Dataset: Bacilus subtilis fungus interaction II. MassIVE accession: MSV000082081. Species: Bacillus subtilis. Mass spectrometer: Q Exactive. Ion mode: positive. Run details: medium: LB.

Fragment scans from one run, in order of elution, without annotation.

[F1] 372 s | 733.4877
195.0028; 6 / 233.0811; 4 / 261.0769; 4 / 279.0863; 10 / 297.0971; 4 / 449.2148; 11 / 561.3408; 24 / 621.3580; 3 / 673.4639; 25 / 733.4865; 100

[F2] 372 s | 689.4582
235.1333; 23 / 263.1275; 13 / 281.1406; 3 / 291.1230; 3 / 309.1331; 13 / 335.0669; 3 / 546.9810; 3 / 577.3351; 4 / 668.0917; 4 / 689.4613; 100

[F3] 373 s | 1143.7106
163.1118; 12 / 179.1444; 3 / 203.1438; 5 / 203.7603; 2 / 219.1748; 100 / 381.8419; 3 / 385.2568; 3 / 395.9073; 2 / 726.9871; 3 / 1143.7126; 54

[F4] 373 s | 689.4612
101.9291; 2 / 114.0783; 2 / 235.1334; 13 / 263.1281; 10 / 291.1219; 4 / 309.1328; 12 / 356.2429; 3 / 689.4614; 100

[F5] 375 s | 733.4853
75.0960; 3 / 195.0031; 7 / 267.2883; 4 / 449.2148; 4 / 542.3846; 4 / 561.3404; 19 / 621.3548; 5 / 673.4610; 26 / 733.4862; 100

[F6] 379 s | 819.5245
213.0917; 24 / 231.1025; 20 / 241.0862; 27 / 259.0966; 51 / 277.1070; 11 / 287.0916; 30 / 305.1020; 31 / 323.1131; 40 / 759.4890; 10 / 819.5222; 100

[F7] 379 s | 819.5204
213.0914; 24 / 231.1017; 11 / 241.0859; 9 / 259.0945; 33 / 277.1074; 21 / 287.0917; 19 / 305.1018; 28 / 323.1126; 25 / 759.4967; 17 / 819.5214; 100

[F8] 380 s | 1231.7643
203.1428; 12 / 219.1747; 100 / 413.2291; 5 / 1117.6097; 5 / 1118.6268; 15 / 1129.6995; 5 / 1157.6873; 61 / 1158.6932; 5 / 1198.7614; 14 / 1231.7634; 5

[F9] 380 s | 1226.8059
163.0394; 8 / 203.1072; 23 / 219.1019; 8 / 219.1744; 11 / 259.1693; 100

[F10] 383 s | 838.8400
90.9766; 35 / 158.9646; 45 / 196.1395; 4 / 226.9520; 100 / 252.0818; 5 / 362.9267; 25 / 430.9153; 22 / 450.1354; 5 / 632.6251; 5 / 684.8020; 5

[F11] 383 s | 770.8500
90.9767; 24 / 128.8255; 4 / 158.9644; 42 / 226.9520; 100 / 304.1369; 4 / 362.9254; 31 / 430.9145; 15

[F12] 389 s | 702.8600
80.8927; 2 / 90.9768; 35 / 120.9218; 3 / 158.9643; 40 / 195.0746; 2 / 226.9518; 100 / 362.9252; 19

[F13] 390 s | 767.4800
176.9920; 3 / 189.0118; 3 / 198.9416; 3 / 198.9744; 100 / 308.1491; 11 / 767.4827; 71

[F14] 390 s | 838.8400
90.9767; 25 / 103.8859; 3 / 158.9640; 41 / 226.9520; 100 / 323.7034; 3 / 362.9270; 30 / 430.9150; 17 / 522.7663; 3 / 630.9991; 3 / 833.1195; 3

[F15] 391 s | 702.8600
90.9766; 33 / 120.9667; 3 / 157.8001; 3 / 158.9641; 47 / 226.9518; 100 / 231.2776; 3 / 346.8188; 3 / 362.9276; 13 / 430.9206; 3 / 544.8689; 3

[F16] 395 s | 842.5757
254.1546; 13 / 273.1481; 7 / 282.1485; 16 / 300.1593; 19 / 318.1703; 11 / 346.1656; 22 / 364.1786; 4 / 670.4343; 4 / 782.5632; 15 / 842.5765; 100

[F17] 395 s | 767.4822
87.9112; 2 / 176.9928; 3 / 198.9744; 100 / 216.9850; 4 / 290.1405; 3 / 308.1487; 28 / 398.9434; 3 / 767.4807; 85

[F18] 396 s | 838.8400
90.9767; 22 / 158.9643; 50 / 181.1141; 4 / 226.9519; 100 / 245.8894; 4 / 294.9383; 6 / 362.8466; 4 / 362.9263; 28 / 430.9147; 28 / 553.8719; 4

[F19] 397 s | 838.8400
90.9766; 35 / 158.9644; 58 / 226.9520; 100 / 362.2667; 3 / 362.9269; 32 / 409.1730; 3 / 430.9145; 21 / 462.9419; 4 / 501.1622; 3 / 817.9752; 4

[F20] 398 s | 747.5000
159.0802; 2 / 177.0908; 7 / 195.0029; 7 / 205.0862; 33 / 223.0962; 5 / 233.0813; 12 / 251.0915; 100 / 269.1015; 12 / 635.3718; 3 / 747.5018; 80

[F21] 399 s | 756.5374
228.1388; 8 / 246.1492; 9 / 256.1331; 19 / 274.1433; 10 / 302.1385; 11 / 320.1492; 37 / 472.2668; 9 / 584.3925; 17 / 696.5162; 13 / 756.5396; 100

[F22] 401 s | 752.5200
131.0895; 4 / 138.0550; 18 / 316.9284; 4 / 320.1503; 6 / 321.1528; 5 / 358.9454; 5 / 510.3029; 17 / 524.3192; 18 / 722.5332; 5 / 752.5269; 100

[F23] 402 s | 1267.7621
203.1429; 10 / 219.1745; 79 / 228.2743; 6 / 471.8617; 7 / 480.2234; 6 / 488.0788; 6 / 577.6190; 6 / 842.4075; 6 / 1156.9867; 6 / 1199.7756; 100

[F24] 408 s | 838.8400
90.9767; 29 / 158.9642; 41 / 226.9518; 100 / 362.9254; 26 / 368.9300; 2 / 430.9130; 22 / 707.6979; 3

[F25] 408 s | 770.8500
90.9767; 41 / 158.9643; 52 / 222.0914; 3 / 226.9518; 100 / 294.9399; 5 / 362.9257; 27 / 403.8559; 3 / 430.9153; 6 / 567.7657; 3 / 637.8963; 2

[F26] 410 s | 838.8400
90.9767; 22 / 158.9643; 45 / 226.9518; 100 / 294.9396; 4 / 362.9265; 24 / 415.4408; 3 / 430.9131; 13 / 437.1200; 3 / 563.5096; 3 / 782.2477; 3

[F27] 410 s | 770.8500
90.9767; 35 / 131.0966; 2 / 134.9079; 2 / 158.9644; 48 / 226.9518; 100 / 362.9260; 23 / 430.9156; 11 / 566.7169; 3 / 636.5745; 3 / 697.7906; 3

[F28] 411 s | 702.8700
90.9768; 37 / 158.9643; 61 / 220.1434; 3 / 226.9516; 100 / 362.9271; 21 / 453.8177; 3

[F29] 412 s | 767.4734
126.0549; 7 / 138.0552; 20 / 144.0657; 4 / 176.9926; 4 / 198.9744; 100 / 216.9845; 4 / 226.0681; 3 / 524.3185; 9 / 525.3215; 20 / 592.3497; 2

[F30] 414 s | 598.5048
109.0649; 34 / 137.0601; 6 / 140.8433; 6 / 142.8233; 5 / 181.0497; 100 / 199.0604; 50 / 216.1379; 5 / 230.0413; 5 / 273.9521; 6 / 514.0389; 6

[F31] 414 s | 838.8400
90.8904; 4 / 90.9766; 31 / 113.1116; 4 / 158.9643; 44 / 184.0643; 4 / 226.9516; 100 / 242.9102; 4 / 362.9274; 23 / 430.8572; 4 / 430.9150; 23

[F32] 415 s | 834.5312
126.0549; 4 / 138.0551; 19 / 144.0654; 4 / 168.0662; 2 / 226.0695; 3 / 284.1106; 3 / 510.3052; 4 / 524.3193; 20 / 766.5449; 100

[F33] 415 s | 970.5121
90.9767; 7 / 138.0547; 21 / 220.9196; 5 / 524.3193; 27 / 535.5986; 5 / 554.4745; 7 / 720.3450; 6 / 766.5426; 100 / 858.6123; 7

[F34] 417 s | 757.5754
218.2763; 4 / 264.1432; 3 / 319.1264; 5 / 335.3036; 3 / 358.2370; 4 / 431.2543; 16 / 432.2365; 4 / 515.3809; 15 / 645.4431; 13 / 757.5743; 100

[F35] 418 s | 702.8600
90.9766; 44 / 158.9644; 66 / 169.0241; 3 / 174.1335; 3 / 175.2173; 3 / 222.1421; 3 / 226.9520; 100 / 362.9256; 19 / 414.3665; 3 / 639.5960; 3

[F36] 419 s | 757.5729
91.9312; 2 / 360.1327; 2 / 376.2433; 2 / 431.2536; 13 / 432.2379; 3 / 515.3826; 12 / 533.3168; 3 / 546.2150; 2 / 645.4462; 11 / 757.5720; 100

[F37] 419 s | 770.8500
90.9769; 41 / 158.9644; 60 / 226.9519; 100 / 275.3383; 2 / 294.9382; 3 / 362.9281; 20 / 430.9128; 12 / 525.0049; 2

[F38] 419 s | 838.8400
90.9768; 26 / 131.9299; 3 / 158.9644; 40 / 160.0659; 3 / 226.9518; 100 / 294.9373; 3 / 342.3849; 3 / 353.6883; 3 / 362.9265; 26 / 430.9175; 16

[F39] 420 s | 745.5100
81.0700; 4 / 95.0856; 4 / 126.0553; 7 / 138.0549; 8 / 176.9927; 6 / 195.0032; 100 / 204.0866; 4 / 551.5053; 10 / 573.4872; 4 / 633.4301; 7

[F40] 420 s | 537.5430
81.0699; 3 / 281.2949; 36 / 282.2790; 100 / 299.3053; 29 / 537.5394; 6

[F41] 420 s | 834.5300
84.0446; 3 / 126.0552; 3 / 138.0551; 17 / 144.0656; 3 / 510.3033; 14 / 524.3216; 6 / 538.3354; 6 / 766.5445; 100

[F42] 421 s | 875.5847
213.0910; 6 / 231.1025; 14 / 259.0958; 25 / 277.1066; 15 / 287.0919; 17 / 305.1018; 32 / 323.1133; 32 / 739.4521; 7 / 815.5659; 7 / 875.5862; 100

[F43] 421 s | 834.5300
126.0546; 7 / 138.0549; 26 / 144.0653; 3 / 168.0653; 3 / 226.0688; 5 / 258.7846; 2 / 510.3046; 13 / 524.3182; 4 / 538.3352; 11 / 766.5451; 100

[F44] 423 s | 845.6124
160.0416; 6 / 207.1020; 22 / 235.0961; 18 / 251.0924; 5 / 279.0878; 9 / 297.0961; 7 / 561.3390; 8 / 673.4657; 10 / 785.5831; 7 / 845.6143; 100

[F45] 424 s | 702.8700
90.9768; 39 / 120.9665; 3 / 158.9643; 55 / 226.9519; 100 / 304.1123; 2 / 337.4103; 2 / 362.9262; 13 / 430.9143; 2

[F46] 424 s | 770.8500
81.9051; 2 / 90.9767; 42 / 158.9643; 62 / 226.9518; 100 / 294.9375; 3 / 362.9263; 18 / 430.9127; 3 / 441.4582; 2 / 472.7292; 2 / 701.9023; 3

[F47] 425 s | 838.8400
90.9767; 28 / 91.9242; 2 / 158.9644; 39 / 226.9520; 100 / 258.7318; 3 / 271.9963; 3 / 294.9392; 3 / 362.9287; 24 / 430.9151; 16

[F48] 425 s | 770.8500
90.9767; 39 / 158.9641; 54 / 226.9518; 100 / 294.9390; 3 / 362.9263; 26 / 430.9139; 14 / 723.9175; 2

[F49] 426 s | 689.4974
465.2449; 18 / 465.3102; 4 / 486.4673; 4 / 577.3683; 19 / 689.4978; 100

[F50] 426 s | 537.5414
95.0856; 3 / 254.2477; 2 / 281.2949; 31 / 282.2790; 100 / 299.3054; 21 / 537.5372; 5

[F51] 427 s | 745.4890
81.0702; 4 / 95.0857; 4 / 109.1011; 4 / 195.0031; 100 / 551.5044; 10

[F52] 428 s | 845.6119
207.1023; 13 / 217.0880; 4 / 233.0812; 6 / 235.0969; 6 / 251.0925; 7 / 279.0862; 19 / 297.0970; 4 / 733.4902; 6 / 801.9137; 4 / 845.6136; 100

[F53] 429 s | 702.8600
90.9768; 39 / 158.9643; 51 / 164.0084; 3 / 226.9520; 100 / 362.9283; 19 / 430.9156; 3 / 571.7512; 2

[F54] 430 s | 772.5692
90.9768; 8 / 100.9513; 6 / 143.0896; 6 / 180.1938; 6 / 226.9504; 9 / 335.2185; 58 / 391.2835; 38 / 644.0881; 8 / 772.5726; 100

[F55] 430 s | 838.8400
90.9768; 23 / 158.9643; 38 / 226.9518; 100 / 362.9272; 28 / 430.9127; 15

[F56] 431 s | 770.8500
90.9768; 30 / 158.9643; 49 / 226.9518; 100 / 241.0704; 3 / 294.9396; 3 / 362.9275; 21 / 430.9141; 8

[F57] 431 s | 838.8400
90.9767; 27 / 158.9642; 44 / 226.9518; 100 / 294.9380; 3 / 362.9274; 22 / 430.9146; 15

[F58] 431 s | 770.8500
90.9767; 30 / 106.9397; 2 / 158.9642; 45 / 226.9518; 100 / 241.0710; 3 / 287.6945; 2 / 294.9375; 3 / 362.9267; 16 / 430.9146; 11 / 547.8341; 2

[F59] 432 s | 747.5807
195.0032; 14 / 275.2274; 3 / 351.1812; 3 / 523.3250; 4 / 534.5617; 3 / 549.9907; 3 / 611.4978; 3 / 635.4459; 13 / 639.3113; 3 / 747.5753; 100

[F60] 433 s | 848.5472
84.0445; 3 / 126.0551; 8 / 138.0551; 25 / 144.0656; 6 / 168.0657; 4 / 226.0689; 4 / 284.1102; 4 / 524.3195; 18 / 538.3350; 10 / 780.5604; 100

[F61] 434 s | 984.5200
138.0555; 11 / 524.3207; 13 / 538.3370; 8 / 780.5604; 100

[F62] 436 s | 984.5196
138.0555; 13 / 234.8268; 3 / 471.3499; 4 / 524.3220; 15 / 538.3341; 13 / 542.4694; 4 / 780.5603; 100 / 922.5845; 5

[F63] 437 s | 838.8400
90.9767; 31 / 158.9643; 50 / 226.9518; 100 / 274.7054; 3 / 294.9386; 4 / 320.3455; 2 / 362.9274; 30 / 394.7867; 3 / 399.8590; 2 / 430.9146; 19

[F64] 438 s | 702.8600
90.9767; 35 / 120.9667; 3 / 158.9642; 57 / 197.0366; 2 / 226.9517; 100 / 294.9395; 4 / 362.9255; 21 / 430.9148; 4 / 451.8834; 2 / 520.6510; 2

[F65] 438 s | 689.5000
111.0323; 1 / 353.1226; 2 / 447.2327; 1 / 465.2469; 11 / 560.3306; 1 / 577.3731; 24 / 689.4969; 100

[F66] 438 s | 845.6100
161.0963; 4 / 189.0910; 7 / 207.1017; 11 / 233.0816; 16 / 251.0920; 6 / 261.0751; 10 / 279.0878; 20 / 297.0963; 20 / 673.4646; 12 / 845.6107; 100

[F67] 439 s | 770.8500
90.9767; 40 / 122.0957; 2 / 158.9643; 62 / 226.9519; 100 / 362.9269; 24 / 372.1294; 2 / 430.9150; 10

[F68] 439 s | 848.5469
84.0447; 2 / 126.0550; 6 / 138.0551; 19 / 144.0657; 5 / 168.0658; 3 / 226.0693; 3 / 284.1107; 3 / 524.3199; 16 / 538.3356; 8 / 780.5605; 100

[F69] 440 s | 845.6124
189.0915; 16 / 207.1020; 10 / 233.0814; 26 / 251.0916; 19 / 261.0766; 9 / 279.0858; 55 / 297.0980; 42 / 673.4631; 7 / 785.5888; 8 / 845.6112; 100

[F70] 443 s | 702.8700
90.9766; 34 / 158.9643; 51 / 226.9519; 100 / 362.9261; 14 / 512.2919; 2

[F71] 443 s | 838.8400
90.9768; 30 / 158.9642; 60 / 226.9517; 100 / 226.9737; 4 / 294.9388; 3 / 362.9268; 35 / 374.9195; 3 / 430.9148; 25 / 498.9060; 3 / 780.5622; 4

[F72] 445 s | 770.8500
90.9768; 32 / 158.9643; 48 / 226.9518; 100 / 294.9388; 5 / 362.9265; 20 / 430.9146; 8

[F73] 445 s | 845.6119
187.0752; 5 / 189.0899; 4 / 205.0863; 5 / 233.0808; 23 / 251.0920; 20 / 261.0755; 20 / 279.0861; 41 / 297.0965; 29 / 785.5846; 5 / 845.6112; 100

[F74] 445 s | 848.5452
91.9314; 4 / 138.0551; 19 / 221.8697; 3 / 524.3182; 15 / 538.3287; 6 / 780.5609; 100

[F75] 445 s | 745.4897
95.0858; 4 / 109.1014; 4 / 176.9927; 5 / 195.0030; 100 / 551.5049; 11 / 573.4805; 4 / 633.4308; 3

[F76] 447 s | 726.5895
135.0800; 7 / 163.0755; 22 / 181.0499; 49 / 207.0654; 20 / 209.0810; 30 / 235.0603; 24 / 253.0714; 100 / 309.1354; 9 / 327.1446; 9 / 533.0654; 6

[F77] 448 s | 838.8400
90.9766; 29 / 158.9642; 49 / 226.9517; 100 / 294.9393; 7 / 362.9267; 27 / 430.9146; 18

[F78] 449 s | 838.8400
90.9767; 35 / 158.9643; 55 / 226.9517; 100 / 362.9269; 22 / 430.9147; 18

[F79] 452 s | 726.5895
163.0757; 31 / 181.0494; 66 / 181.0852; 8 / 191.0709; 5 / 207.0649; 22 / 209.0812; 34 / 235.0600; 16 / 253.0706; 66 / 309.1340; 6 / 685.4369; 100

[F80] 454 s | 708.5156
287.1954; 2 / 327.0766; 13 / 383.1415; 26 / 439.2038; 64 / 495.1931; 4 / 495.2656; 100 / 516.4451; 2 / 551.3292; 50 / 607.3927; 63 / 663.4542; 45

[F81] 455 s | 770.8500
90.9768; 32 / 158.9642; 51 / 226.9518; 100 / 294.9397; 2 / 362.9265; 25 / 430.9149; 11

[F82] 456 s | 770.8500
90.9767; 32 / 158.9644; 52 / 226.9519; 100 / 294.9407; 2 / 362.9274; 26 / 430.9131; 8

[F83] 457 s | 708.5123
327.0779; 11 / 383.1412; 24 / 439.2037; 52 / 495.2663; 100 / 551.3289; 56 / 607.3920; 62 / 663.4545; 47

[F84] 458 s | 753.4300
176.9925; 2 / 198.9742; 49 / 227.0577; 2 / 401.1006; 2 / 513.0092; 2 / 549.4992; 2 / 685.4369; 100

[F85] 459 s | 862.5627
126.0552; 5 / 138.0551; 14 / 144.0657; 2 / 524.3195; 14 / 552.3518; 7 / 794.5768; 100

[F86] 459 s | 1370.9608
383.1397; 15 / 438.6586; 2 / 439.2039; 35 / 495.2654; 77 / 551.3290; 36 / 607.3914; 65 / 617.2946; 2 / 663.4546; 100 / 708.5117; 8 / 1305.1586; 2

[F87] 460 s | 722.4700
124.9377; 14 / 167.9799; 38 / 176.9926; 5 / 185.9904; 12 / 301.2110; 6 / 401.2068; 16 / 415.2227; 7 / 423.1888; 8 / 466.2311; 11 / 722.4718; 100

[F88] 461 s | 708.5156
167.9799; 15 / 327.0779; 12 / 383.1413; 30 / 401.2077; 9 / 439.2038; 52 / 466.2317; 5 / 495.2664; 100 / 551.3291; 57 / 607.3921; 61 / 663.4547; 43

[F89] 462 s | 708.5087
124.9376; 37 / 167.9801; 100 / 185.9901; 28 / 401.2069; 60 / 439.2044; 34 / 466.2314; 36 / 495.2664; 77 / 551.3290; 45 / 607.3920; 54 / 663.4540; 40

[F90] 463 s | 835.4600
84.0811; 5 / 95.0858; 6 / 121.1013; 3 / 198.9744; 100 / 216.9850; 5 / 299.2586; 16 / 301.1156; 8 / 423.1863; 3 / 535.4734; 28 / 767.4823; 89
